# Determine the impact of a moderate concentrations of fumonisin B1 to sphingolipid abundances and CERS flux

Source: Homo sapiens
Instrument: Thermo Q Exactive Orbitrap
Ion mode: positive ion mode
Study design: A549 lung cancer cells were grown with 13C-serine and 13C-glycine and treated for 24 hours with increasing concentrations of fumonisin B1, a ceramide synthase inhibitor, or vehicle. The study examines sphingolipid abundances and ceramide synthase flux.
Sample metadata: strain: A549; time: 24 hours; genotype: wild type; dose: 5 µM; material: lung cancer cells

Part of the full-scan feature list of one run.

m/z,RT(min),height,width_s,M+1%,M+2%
827.631,12.93,6.3e5,5,-,-
793.674,12.93,5.5e5,4,-,-
826.626,12.93,5.0e5,7,-,-
1012.727,12.93,3.5e5,5,60,71
1576.338,12.93,2.9e5,3,54,-
972.734,12.93,2.5e5,4,-,-
973.739,12.93,2.5e5,3,90,-
823.662,12.93,2.5e5,3,-,-
763.642,12.93,2.2e5,4,-,-
879.743,12.93,1.9e5,6,-,-
771.639,12.93,1.9e5,5,-,-
600.520,12.93,1.9e5,6,-,-
648.629,12.93,1.9e5,5,-,-
749.588,12.93,1.8e5,8,-,-
957.868,12.93,1.7e5,16,-,-
399.251,12.93,1.6e5,8,-,-
750.593,12.93,1.5e5,3,-,-
888.646,12.94,9.7e5,9,46,-
630.619,12.94,4.4e5,5,-,-
378.212,12.94,3.1e5,126,-,-
828.693,12.94,1.9e5,7,-,-
1568.257,12.94,1.7e5,4,-,-
1230.504,12.94,2.0e5,3,165,-
1587.315,12.94,1.8e5,5,-,-
698.255,12.95,1.0e6,5,58,35
1602.355,12.95,9.9e5,5,83,69
762.636,12.95,4.5e5,5,-,-
1600.346,12.95,4.5e5,4,113,-
762.592,12.95,4.3e5,25,-,-
1589.323,12.95,2.6e5,3,-,-
1570.267,12.95,2.5e5,5,89,-
732.580,12.95,2.4e5,3,-,-
847.733,12.95,2.0e5,4,-,-
806.569,12.95,1.6e5,5,-,-
576.571,12.95,1.6e5,4,-,-
757.595,12.96,1.0e6,13,50,-
1008.896,12.96,3.0e5,22,-,-
1234.526,12.96,2.4e5,3,-,-
1545.260,12.96,2.3e5,6,76,-
845.702,12.96,2.1e5,10,-,-
